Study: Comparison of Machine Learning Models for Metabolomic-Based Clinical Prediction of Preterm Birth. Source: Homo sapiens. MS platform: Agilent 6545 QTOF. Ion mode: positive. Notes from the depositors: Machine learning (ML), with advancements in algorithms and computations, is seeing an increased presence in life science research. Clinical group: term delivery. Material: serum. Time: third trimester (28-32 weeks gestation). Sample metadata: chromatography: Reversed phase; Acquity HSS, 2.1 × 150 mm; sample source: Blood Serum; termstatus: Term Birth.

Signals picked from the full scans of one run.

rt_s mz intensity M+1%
64 123.092 7.8e2 -
64 134.027 6.1e2 -
64 159.063 4.7e2 -
64 187.057 1.7e3 -
64 133.031 1.3e3 -
64 158.043 9.7e2 -
64 119.015 7.4e2 -
64 174.077 4.6e2 -
64 140.032 8.7e2 -
64 127.047 5.9e2 -
64 100.075 5.9e2 -
65 159.028 7.7e2 -
65 174.112 6.9e2 -
65 243.083 3.5e2 -
65 137.046 8.1e2 -
65 224.936 5.1e2 -
66 190.053 4.3e2 -
67 143.031 8.0e2 -
67 214.108 4.8e2 -
67 226.934 3.4e2 -
68 261.022 1.9e3 -
68 166.978 4.6e2 -
68 131.929 1.6e3 -
68 209.059 1.6e3 -
68 146.081 1.5e3 -
68 223.048 1.1e3 -
68 172.956 9.3e2 -
68 98.984 8.6e2 -
68 133.926 6.0e2 -
68 158.048 5.7e2 -
69 238.013 2.1e3 -
69 182.951 8.8e2 -
69 174.014 8.0e2 -
69 130.526 1.0e3 -
69 184.057 6.9e2 -
69 176.550 1.9e3 -
69 156.036 1.9e3 -
69 112.991 8.9e2 -
69 104.039 8.7e2 -
69 352.090 4.6e2 -
69 120.014 4.5e2 -
70 188.000 1.2e3 -
70 202.060 7.2e2 -
70 286.044 4.3e2 -
70 278.992 4.1e2 -
70 146.973 4.9e2 -
70 147.031 4.8e2 -
70 75.010 1.4e3 -
70 313.080 1.2e3 -
70 94.018 5.6e2 -
70 77.513 4.5e2 -
71 131.001 1.7e3 -
71 215.070 1.1e3 -
71 85.498 9.3e2 -
71 192.979 1.9e3 -
71 81.009 8.3e2 -
71 137.019 6.4e2 -
71 90.507 5.2e2 -
71 78.997 4.3e2 -
71 213.109 4.0e2 -
71 161.029 3.5e2 -
71 193.997 7.2e2 -
71 157.083 6.7e2 -
71 132.987 5.7e2 -
71 87.019 5.1e2 -
72 158.962 1.2e3 -
72 191.052 9.7e2 -
72 191.972 7.0e2 -
72 136.047 6.3e2 -
72 90.008 4.8e2 -
72 149.046 1.2e3 -
72 205.047 8.1e2 -
72 128.951 5.5e2 -
72 251.043 5.4e2 -
72 105.934 5.0e2 -
72 162.050 8.7e2 -
72 248.080 5.8e2 -
72 249.094 5.8e2 -
73 208.094 1.1e3 -
73 284.170 9.4e2 -
73 235.998 4.4e2 -
73 111.020 4.4e2 -
73 391.075 3.9e2 -
73 186.086 1.7e3 -
73 299.029 1.1e3 -
73 247.078 9.0e2 -
73 267.058 8.2e2 -
73 328.222 7.7e2 -
73 230.113 7.4e2 -
73 219.097 6.0e2 -
73 293.170 5.0e2 -
73 208.154 4.9e2 -
73 287.195 4.4e2 -
73 230.065 3.5e2 -
74 337.146 1.9e3 -
74 152.031 1.8e3 -
74 204.064 1.8e3 25
74 200.164 1.2e3 -
74 148.097 1.2e3 -
74 217.068 1.1e3 -
74 273.144 9.3e2 -
74 110.071 8.4e2 -
74 395.302 7.2e2 -
74 287.650 7.1e2 -
74 285.180 6.4e2 -
74 318.079 6.4e2 -
74 292.072 6.0e2 -
74 234.169 5.7e2 -
74 142.086 5.4e2 -
74 149.011 5.1e2 -
74 110.059 4.8e2 -
74 315.002 4.7e2 -
74 247.128 4.7e2 -
74 266.159 4.4e2 -
74 303.031 4.2e2 -
74 381.136 4.0e2 -
74 194.619 3.9e2 -
74 388.229 3.9e2 -
74 342.041 3.8e2 -
74 126.054 3.7e2 -
74 269.185 1.6e3 -
74 190.053 1.6e3 -
74 242.138 1.6e3 -
74 203.139 1.3e3 -
74 216.123 1.3e3 -
74 153.040 1.2e3 -
74 318.118 1.0e3 -
74 214.143 8.2e2 -
74 240.122 7.6e2 -
74 113.034 7.0e2 -
74 293.242 6.8e2 -
74 125.071 6.7e2 -
74 306.080 6.6e2 -
74 261.144 6.3e2 -
74 303.227 6.3e2 -
74 259.130 5.9e2 -
74 214.002 5.0e2 -
74 116.528 4.7e2 -
74 234.133 4.6e2 -
74 357.164 4.5e2 -
74 218.138 4.5e2 -
74 428.071 3.9e2 -
74 199.077 3.8e2 -
74 297.013 3.5e2 -
74 143.117 2.0e3 -
74 180.101 1.9e3 -
74 186.149 1.8e3 -
74 230.139 1.7e3 -
74 217.155 1.6e3 -
74 198.112 1.5e3 -
74 224.127 1.3e3 -
74 184.095 1.3e3 -
74 218.174 1.3e3 -
74 214.108 1.2e3 -
74 298.179 1.2e3 -
74 138.091 1.1e3 -
74 176.091 1.1e3 -
74 244.125 1.1e3 -
74 156.102 1.0e3 -
74 323.194 9.6e2 -
74 160.107 9.4e2 -
74 98.059 9.3e2 -
74 199.109 8.8e2 -
74 102.055 8.7e2 -
74 172.133 8.0e2 -
74 84.044 7.9e2 -
74 192.068 7.7e2 -
74 326.122 7.4e2 -
74 297.180 7.4e2 -
74 196.096 7.3e2 -
74 405.025 6.3e2 -
74 191.019 6.2e2 -
74 227.138 5.7e2 -
74 143.032 5.7e2 -
74 268.139 5.6e2 -
74 268.103 5.5e2 -
74 322.186 5.5e2 -
74 259.091 5.5e2 -
74 310.146 5.4e2 -
74 450.160 5.4e2 -
74 139.075 4.9e2 -
74 252.987 4.8e2 -
74 56.049 4.7e2 -
74 103.054 4.6e2 -
74 281.074 4.5e2 -
74 152.107 4.5e2 -
74 326.243 4.3e2 -
74 282.119 4.1e2 -
74 473.248 4.0e2 -
74 225.159 4.0e2 -
74 220.116 4.0e2 -
74 112.051 4.0e2 -
74 206.139 3.9e2 -
74 366.114 3.8e2 -
74 172.096 3.6e2 -
74 69.069 3.6e2 -
74 267.169 3.4e2 -
75 124.087 2.0e3 -
75 334.092 1.5e3 -
75 160.097 1.1e3 -
